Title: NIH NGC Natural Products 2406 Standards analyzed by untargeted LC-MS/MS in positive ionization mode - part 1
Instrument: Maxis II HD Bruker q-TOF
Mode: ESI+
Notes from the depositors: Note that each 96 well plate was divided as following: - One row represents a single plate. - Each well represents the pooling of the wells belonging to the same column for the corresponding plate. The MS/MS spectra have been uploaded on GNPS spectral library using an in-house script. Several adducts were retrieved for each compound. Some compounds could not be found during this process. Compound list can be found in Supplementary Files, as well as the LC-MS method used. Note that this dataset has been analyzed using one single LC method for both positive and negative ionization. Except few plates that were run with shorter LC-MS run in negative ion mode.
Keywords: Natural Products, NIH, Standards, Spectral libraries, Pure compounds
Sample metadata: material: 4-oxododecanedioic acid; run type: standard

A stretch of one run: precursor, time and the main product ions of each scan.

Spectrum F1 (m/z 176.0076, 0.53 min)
M/Z,abundance [%]
69.980,3
76.996,11
77.987,2
86.002,23
86.989,4
95.008,100
95.998,2
96.012,3
99.003,2
104.013,11
105.014,2
106.999,2
107.017,2
108.994,3
116.004,20
116.047,2
116.138,3
117.003,2
118.998,1
120.009,2
125.009,7
136.999,4
146.006,11

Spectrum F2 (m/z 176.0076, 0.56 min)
M/Z,abundance [%]
76.996,5
77.985,7
86.002,53
86.028,2
86.990,9
87.997,5
95.008,100
95.982,4
96.006,4
97.000,12
100.978,4
104.015,39
107.000,13
109.991,8
111.019,6
116.004,54
125.007,3
136.953,3
141.960,5
146.005,18

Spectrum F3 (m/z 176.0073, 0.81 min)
M/Z,abundance [%]
76.984,8
77.000,18
77.984,6
85.985,4
86.003,25
86.921,2
86.991,18
87.926,5
92.980,2
95.008,100
95.116,2
95.999,26
98.984,5
104.013,48
105.011,5
106.998,12
107.990,6
113.017,7
116.005,39
120.959,6
125.010,15
134.978,3
146.007,6

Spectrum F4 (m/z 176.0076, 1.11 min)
M/Z,abundance [%]
76.998,21
77.986,4
80.891,2
86.003,43
86.115,7
86.999,14
87.980,2
95.009,100
97.996,7
98.013,5
99.011,7
104.012,27
116.004,13
125.010,8
134.980,6
146.009,19

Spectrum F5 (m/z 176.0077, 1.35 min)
M/Z,abundance [%]
76.997,13
77.898,3
77.989,10
86.003,47
86.995,13
93.080,2
94.969,5
95.009,100
95.107,4
95.997,12
96.015,6
96.976,2
98.999,4
103.990,2
104.015,46
104.060,2
106.946,5
106.999,10
116.006,29
117.002,6
125.013,7
126.008,7
146.006,6
154.967,2

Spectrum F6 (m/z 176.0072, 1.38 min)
M/Z,abundance [%]
72.940,4
74.973,3
76.983,5
78.012,7
79.021,4
80.009,5
81.017,5
86.002,72
86.993,18
95.009,100
96.003,25
97.003,7
100.983,6
101.011,7
101.977,7
104.014,28
105.009,9
107.000,10
112.927,3
116.007,40
119.920,5
125.008,5
146.007,4

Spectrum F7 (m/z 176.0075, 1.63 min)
M/Z,abundance [%]
72.992,5
74.019,2
77.000,7
78.992,4
86.004,30
86.992,15
88.004,5
92.002,4
95.009,100
95.997,8
97.133,4
102.947,5
104.014,33
107.003,6
107.110,3
116.006,49
117.949,3
120.962,4
146.006,11

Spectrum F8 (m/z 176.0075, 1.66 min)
M/Z,abundance [%]
76.997,7
77.988,9
86.004,45
86.107,2
86.989,4
87.003,6
87.875,2
87.921,3
87.999,7
89.984,3
95.010,100
96.002,10
104.014,55
107.000,15
108.993,3
109.986,7
116.005,20
120.944,4
125.009,9
125.909,3
126.165,2
136.999,5
146.007,21

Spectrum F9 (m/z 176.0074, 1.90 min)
M/Z,abundance [%]
76.996,8
77.978,2
80.041,3
86.003,30
86.967,2
86.993,6
92.860,1
94.982,4
95.008,100
95.095,2
97.994,5
100.979,3
102.952,3
104.014,24
105.012,3
107.000,6
116.004,35
125.011,2
129.021,3
137.001,4
146.007,9

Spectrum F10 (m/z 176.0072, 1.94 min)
M/Z,abundance [%]
76.998,14
77.988,2
79.005,2
86.003,36
86.990,8
88.984,2
94.988,4
95.009,100
95.078,2
95.998,6
102.948,2
104.013,18
105.004,5
107.000,7
115.983,3
116.006,27
118.944,2
119.920,2
125.012,3
136.958,2
146.007,15

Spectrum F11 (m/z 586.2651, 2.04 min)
M/Z,abundance [%]
107.083,7
109.103,6
121.066,12
121.102,18
121.996,6
123.079,11
127.038,18
135.120,8
138.166,9
153.018,27
163.109,42
167.105,11
169.086,47
191.100,14
201.037,8
208.977,14
209.118,17
226.965,6
227.129,100
228.135,13
244.990,14
245.148,13
268.996,15
293.070,8
371.167,8
371.238,7
389.187,8
567.100,9

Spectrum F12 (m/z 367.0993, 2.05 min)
M/Z,abundance [%]
79.053,3
81.070,4
85.026,4
91.053,3
92.058,5
95.046,4
97.027,7
105.044,5
105.072,3
109.019,2
109.064,4
111.081,9
112.084,2
123.047,3
123.078,3
127.038,100
128.040,5
133.059,3
137.061,2
143.034,3
149.062,2
151.036,3
151.077,6
153.017,31
171.101,2
179.076,6
197.080,32
198.086,4

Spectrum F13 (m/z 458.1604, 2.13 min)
M/Z,abundance [%]
96.044,8
124.036,15
125.021,9
126.042,9
130.047,14
131.053,21
162.056,11
162.095,11
164.034,10
164.063,12
171.087,9
180.065,83
182.031,17
182.067,9
190.044,12
198.069,9
199.132,13
208.062,14
226.069,100
228.085,9
239.740,9
250.108,22
260.045,13
260.094,9
278.099,17
296.111,84
297.117,26
303.060,13

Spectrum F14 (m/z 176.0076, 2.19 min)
M/Z,abundance [%]
76.997,9
77.988,2
86.001,38
86.992,6
87.952,1
89.997,4
94.981,2
95.010,100
96.008,7
97.004,4
97.995,5
102.953,2
104.014,22
104.097,2
104.971,1
107.002,6
108.006,3
109.114,1
116.005,23
117.997,3
118.948,4
122.889,2
125.009,22
137.002,1
146.007,3
155.020,4

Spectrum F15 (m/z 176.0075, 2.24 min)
M/Z,abundance [%]
73.981,2
76.987,6
77.987,2
78.997,2
86.002,34
86.033,2
86.986,3
95.009,100
95.123,1
97.004,2
102.949,2
104.014,16
104.968,2
105.031,1
107.004,2
108.994,3
116.006,22
116.092,2
116.999,8
125.011,14
129.003,2
132.961,3
146.009,1

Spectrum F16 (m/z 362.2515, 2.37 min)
M/Z,abundance [%]
79.055,15
83.081,16
93.069,23
94.126,18
95.088,39
96.091,19
99.081,14
109.099,35
119.082,26
121.096,25
125.099,13
139.069,13
144.096,14
146.070,16
147.079,16
147.114,22
148.120,15
161.098,14
165.122,27
173.131,14
175.109,25
195.138,15
223.135,24
263.206,16
273.191,23
291.197,100
303.043,29
309.206,45

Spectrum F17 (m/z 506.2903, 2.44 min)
M/Z,abundance [%]
81.070,3
83.049,5
93.069,2
99.041,2
107.086,2
109.100,5
111.044,30
111.082,4
119.084,2
121.100,3
131.087,3
135.117,7
145.101,7
149.095,2
153.127,20
154.130,2
163.111,19
173.097,6
181.122,42
182.129,3
191.106,30
192.110,3
209.117,62
210.119,4
227.128,100
228.131,7
245.138,14
262.165,12

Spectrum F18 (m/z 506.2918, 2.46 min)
M/Z,abundance [%]
81.068,8
95.087,9
107.084,13
109.065,7
111.043,26
112.076,8
122.109,8
135.117,5
145.103,6
149.133,6
153.123,5
163.109,12
181.122,41
182.127,18
191.105,37
205.048,6
209.117,9
210.114,12
227.128,100
228.118,6
245.065,6
245.134,13
262.159,8
267.068,6
312.109,6
322.044,7
363.102,7
388.222,7

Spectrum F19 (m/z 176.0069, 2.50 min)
M/Z,abundance [%]
76.997,12
77.992,3
81.993,2
86.002,72
86.992,15
88.939,3
95.009,100
95.954,4
96.004,9
102.952,3
104.013,23
104.943,3
106.999,7
108.014,4
109.985,6
115.941,2
116.006,27
116.153,3
116.998,3
118.000,3
118.068,1
118.948,2
125.010,10
146.006,6

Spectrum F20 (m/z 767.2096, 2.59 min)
M/Z,abundance [%]
131.049,3
183.032,1
189.054,23
190.058,4
203.071,2
231.102,12
232.102,1
259.098,1
315.048,2
332.054,12
345.060,8
346.066,2
347.077,100
348.079,15
349.084,2

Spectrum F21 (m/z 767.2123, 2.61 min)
M/Z,abundance [%]
131.049,3
183.027,2
189.055,23
190.057,1
203.072,3
231.101,14
259.095,1
304.051,2
332.055,11
333.061,2
345.062,8
346.067,2
347.078,100
348.078,15
349.081,2

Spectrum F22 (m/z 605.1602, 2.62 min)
M/Z,abundance [%]
121.026,7
123.117,9
131.032,7
131.049,10
137.023,9
146.058,8
152.948,7
161.059,13
165.019,8
187.072,8
189.056,44
190.057,6
201.041,6
203.068,18
229.050,16
231.100,20
237.148,6
259.059,8
271.150,9
273.087,8
289.047,11
300.019,11
314.040,14
329.063,8
331.053,7
332.050,12
347.078,100
364.714,8

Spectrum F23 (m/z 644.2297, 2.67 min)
M/Z,abundance [%]
117.031,6
131.050,7
133.068,1
145.029,36
146.032,3
149.059,4
163.047,2
164.046,2
171.113,1
177.055,100
178.058,13
189.054,57
190.057,7
195.062,2
199.077,1
201.059,1
203.035,9
203.069,2
225.146,1
231.103,32
232.105,3
241.086,2
259.100,8
351.220,1
567.803,1

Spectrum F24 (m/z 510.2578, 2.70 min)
M/Z,abundance [%]
107.073,2
136.072,2
142.051,5
160.033,2
200.133,2
208.096,5
230.079,4
235.115,2
236.129,15
239.089,5
244.093,3
248.127,5
253.105,2
254.119,8
268.138,4
282.117,5
296.162,2
303.139,2
306.142,2
322.167,3
338.174,9
399.129,3
461.194,5
462.203,4
479.217,24
480.222,8
481.215,2
510.262,100

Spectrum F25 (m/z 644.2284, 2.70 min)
M/Z,abundance [%]
83.049,5
131.050,13
145.029,5
149.058,10
159.040,7
163.043,11
177.051,100
189.056,85
190.064,12
203.070,12
207.064,6
229.052,6
231.102,85
232.103,5
240.127,6
248.158,6
259.095,12
269.050,5
289.116,5
303.055,6
313.109,6
350.139,5
353.219,26
354.106,6
358.134,5
385.168,8
417.137,5
625.136,5

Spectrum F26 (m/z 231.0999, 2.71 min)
M/Z,abundance [%]
77.030,10
78.047,11
103.033,9
103.053,22
115.054,17
117.071,21
122.033,12
127.048,6
131.049,100
145.064,21
146.067,10
150.948,10
153.073,7
155.057,31
157.065,12
169.067,10
170.070,9
181.058,11
189.053,6
190.057,6
201.056,53
203.070,6
231.102,95

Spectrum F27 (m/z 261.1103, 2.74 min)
M/Z,abundance [%]
103.062,10
105.041,8
107.046,5
131.049,42
132.053,6
132.077,9
146.066,5
159.040,5
161.057,6
173.029,11
182.980,6
189.053,100
232.104,6
243.095,17

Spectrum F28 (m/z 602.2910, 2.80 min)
M/Z,abundance [%]
131.049,7
132.052,1
159.044,3
161.059,2
173.061,2
175.038,1
177.057,2
187.038,2
189.054,100
190.057,9
201.054,2
217.087,2
243.101,32
244.105,3
261.112,68
262.115,9
279.125,3
293.145,2
310.166,6

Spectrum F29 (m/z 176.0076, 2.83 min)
M/Z,abundance [%]
72.990,4
76.997,9
77.991,5
78.986,5
86.002,50
86.993,12
88.002,5
95.009,100
96.004,18
104.016,41
107.008,5
107.132,7
116.004,44
117.993,6
118.992,5
125.010,9
137.002,8
138.849,2
146.007,12

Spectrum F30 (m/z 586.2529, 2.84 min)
M/Z,abundance [%]
125.022,4
133.089,4
134.104,6
164.108,19
173.056,4
176.109,6
178.081,3
178.117,3
202.126,4
206.119,26
229.053,5
230.074,4
244.096,8
263.069,3
264.084,4
281.127,4
306.039,4
322.145,4
325.173,8
431.197,4
448.099,4
449.206,10
450.208,6
480.263,5
481.264,8
507.215,4
508.245,100
509.250,25

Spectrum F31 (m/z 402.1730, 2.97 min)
M/Z,abundance [%]
79.018,2
102.056,2
131.049,3
131.083,1
155.060,2
173.062,7
183.045,4
185.054,2
187.041,9
201.055,37
202.054,3
211.040,7
215.033,5
229.049,73
230.054,9
241.994,2
242.029,2
243.059,5
247.060,2
257.045,17
258.050,5
261.076,10
262.070,3
289.071,100
290.075,8
321.095,5
322.094,3
339.178,2

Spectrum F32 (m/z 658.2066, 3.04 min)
M/Z,abundance [%]
229.050,100
230.053,13
231.063,1
257.044,19
258.050,4
261.074,1
275.058,2
289.072,78
290.073,8

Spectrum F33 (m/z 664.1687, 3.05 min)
M/Z,abundance [%]
107.035,8
111.043,2
133.106,5
149.086,5
153.942,6
154.982,4
171.113,3
225.143,4
229.040,7
239.131,4
272.115,3
276.105,5
279.025,3
289.178,6
303.154,4
309.041,4
311.055,19
312.060,7
313.057,2
315.133,3
338.033,5
343.079,100
344.086,39
354.090,3
360.263,7
406.091,4
530.159,3
576.311,3

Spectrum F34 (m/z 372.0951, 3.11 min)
M/Z,abundance [%]
161.020,6
170.023,7
183.042,6
187.039,13
189.055,16
211.042,16
229.048,100
230.047,6
257.031,48
269.017,8
271.028,7
277.039,10
278.037,17
287.024,30
289.049,7
289.073,11
292.025,8
297.032,7
303.015,11
305.036,43
307.027,6
308.046,53
309.064,6
312.998,8
321.034,12
323.043,7
349.026,7
363.046,7

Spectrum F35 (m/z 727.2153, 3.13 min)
M/Z,abundance [%]
240.036,4
279.026,2
311.054,32
312.059,4
313.063,1
343.081,100
344.084,16
375.106,44
376.108,6

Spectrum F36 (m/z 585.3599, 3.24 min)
M/Z,abundance [%]
93.071,23
107.086,36
119.085,35
121.064,47
123.079,46
131.085,32
139.073,18
143.092,17
147.114,22
149.096,100
161.098,59
163.110,15
175.109,18
175.145,18
179.144,18
185.130,15
207.136,18
225.148,27
243.173,21
253.157,40
259.170,16
271.164,25
279.195,17
289.185,48
307.191,66
325.204,49
531.331,16
549.346,20

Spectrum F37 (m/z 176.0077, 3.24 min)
M/Z,abundance [%]
69.977,3
73.979,5
76.985,6
77.002,3
77.988,4
78.976,4
86.003,33
86.994,5
89.051,2
90.979,5
94.979,5
95.009,100
96.999,2
98.978,2
99.965,3
102.950,3
104.015,16
108.845,3
109.001,3
113.011,3
116.006,26
116.992,3
118.996,2

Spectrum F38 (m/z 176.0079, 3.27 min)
M/Z,abundance [%]
77.002,11
86.003,48
86.992,6
87.999,6
94.868,6
95.009,100
104.013,41
107.001,5
116.005,17
116.995,5
117.999,4
125.009,12
146.007,5

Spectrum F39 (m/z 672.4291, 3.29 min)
M/Z,abundance [%]
107.083,11
109.065,32
121.098,12
123.079,19
123.117,8
131.085,9
133.098,10
135.079,19
143.082,16
149.096,10
159.116,10
161.095,16
167.107,9
179.102,14
243.173,11
259.168,9
277.174,13
289.177,25
295.189,36
307.185,26
313.201,9
325.200,11
583.355,13
601.364,36
602.375,13
619.380,100
620.381,21
637.381,18

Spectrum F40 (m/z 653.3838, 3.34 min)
M/Z,abundance [%]
93.070,23
107.084,44
109.065,21
109.101,18
111.043,22
121.101,49
123.080,32
133.102,46
135.079,41
135.117,22
149.096,43
161.096,55
163.111,32
165.122,16
173.094,22
239.143,32
257.157,30
271.168,37
275.166,100
276.168,16
289.181,71
293.178,55
307.191,89
308.196,17
311.190,30
325.202,26
599.356,25
617.375,63

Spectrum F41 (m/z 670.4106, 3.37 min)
M/Z,abundance [%]
95.086,21
109.066,27
111.043,53
121.063,23
121.101,59
123.084,20
133.100,46
147.077,19
149.097,64
161.094,26
163.107,18
239.160,27
257.155,34
271.173,29
275.165,100
276.171,19
289.177,66
293.173,76
294.180,18
307.190,73
308.195,25
311.184,36
325.201,28
329.200,19
599.360,27
617.372,59
635.391,32
636.395,21

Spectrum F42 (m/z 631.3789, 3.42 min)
M/Z,abundance [%]
93.070,19
95.086,18
107.084,63
109.066,22
109.097,17
123.080,39
124.120,20
133.099,35
147.080,24
147.112,15
149.096,26
159.082,21
161.099,47
163.108,17
173.097,20
175.114,27
199.153,16
207.126,21
235.171,33
245.188,18
253.161,26
254.176,16
271.170,100
289.180,86
307.192,36
569.392,15
613.379,49
614.368,30

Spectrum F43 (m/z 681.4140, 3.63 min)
M/Z,abundance [%]
95.086,22
105.071,25
107.086,31
109.064,21
119.087,39
121.101,46
123.082,35
131.087,18
133.100,54
147.082,26
149.095,80
157.101,30
159.117,26
161.097,62
161.132,32
175.115,29
243.175,20
253.161,24
271.169,100
272.172,30
289.179,86
307.193,34
321.204,42
393.223,26
627.393,40
628.389,21
645.401,49
646.399,20

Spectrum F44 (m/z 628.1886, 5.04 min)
M/Z,abundance [%]
73.046,17
91.057,11
109.066,7
133.092,5
147.069,5
149.044,7
150.037,6
167.057,18
207.037,12
223.065,46
224.063,6
225.042,73
226.042,8
266.999,16
281.052,23
283.032,8
285.009,40
286.009,11
297.084,8
299.059,84
300.067,10
355.073,100
356.069,12
359.027,20
371.101,51
372.100,16
429.083,13
430.083,11

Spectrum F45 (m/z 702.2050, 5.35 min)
M/Z,abundance [%]
73.045,27
91.057,27
141.856,7
147.064,13
149.044,14
167.053,21
168.055,9
207.032,7
223.063,61
225.008,6
225.043,54
226.043,11
227.019,7
266.985,9
268.982,6
281.052,25
285.007,53
299.060,100
300.061,22
341.018,8
355.068,95
356.072,14
359.028,27
360.037,11
371.101,53
372.102,8
429.086,24
445.125,33

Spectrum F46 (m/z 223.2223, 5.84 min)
M/Z,abundance [%]
81.070,26
91.057,23
92.059,10
93.062,8
94.071,8
95.076,11
107.088,11
108.845,5
120.063,7
121.097,8
122.100,17
138.972,8
149.135,16
150.137,100
151.134,16
155.967,8
206.196,32

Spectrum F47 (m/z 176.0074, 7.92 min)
M/Z,abundance [%]
76.998,12
77.987,4
78.986,2
86.003,37
86.992,7
87.998,3
89.919,1
91.975,2
95.009,100
96.001,12
97.000,1
97.995,2
104.014,26
107.000,9
107.870,1
107.991,4
109.002,1
109.988,2
116.005,22
116.943,1
116.994,1
120.000,1
125.011,9
136.999,4
146.006,11

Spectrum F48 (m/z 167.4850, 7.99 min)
M/Z,abundance [%]
88.016,13
89.011,11
89.984,16
92.948,11
92.994,13
95.013,8
99.999,100
100.997,38
101.998,65
102.968,12
108.022,35
111.005,43
120.961,11
121.019,23
128.993,22
133.985,7
134.952,8
137.850,9
138.019,47
138.992,46
151.998,15
153.962,20
155.952,15
165.948,9

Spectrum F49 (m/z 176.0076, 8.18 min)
M/Z,abundance [%]
72.989,3
76.996,20
77.986,3
86.003,45
86.991,11
87.045,1
88.083,1
94.971,2
95.009,100
95.041,2
96.000,5
104.015,29
105.015,5
107.001,7
108.997,5
111.953,3
116.005,48
116.993,4
118.946,2
125.011,4
146.006,8
156.984,3

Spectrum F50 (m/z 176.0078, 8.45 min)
M/Z,abundance [%]
86.004,85
86.996,10
94.963,5
95.010,100
96.003,37
97.992,6
99.003,7
102.954,5
104.015,57
107.002,13
107.991,7
108.994,6
116.005,15
116.111,6
116.991,7
117.995,5
146.003,8

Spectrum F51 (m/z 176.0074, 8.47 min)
M/Z,abundance [%]
76.971,5
76.998,18
86.003,61
86.994,5
87.920,3
95.008,100
95.060,6
97.995,4
103.990,5
104.014,19
106.984,4
107.989,7
116.005,31
125.011,14
126.961,4
138.993,3
146.005,4
152.995,5
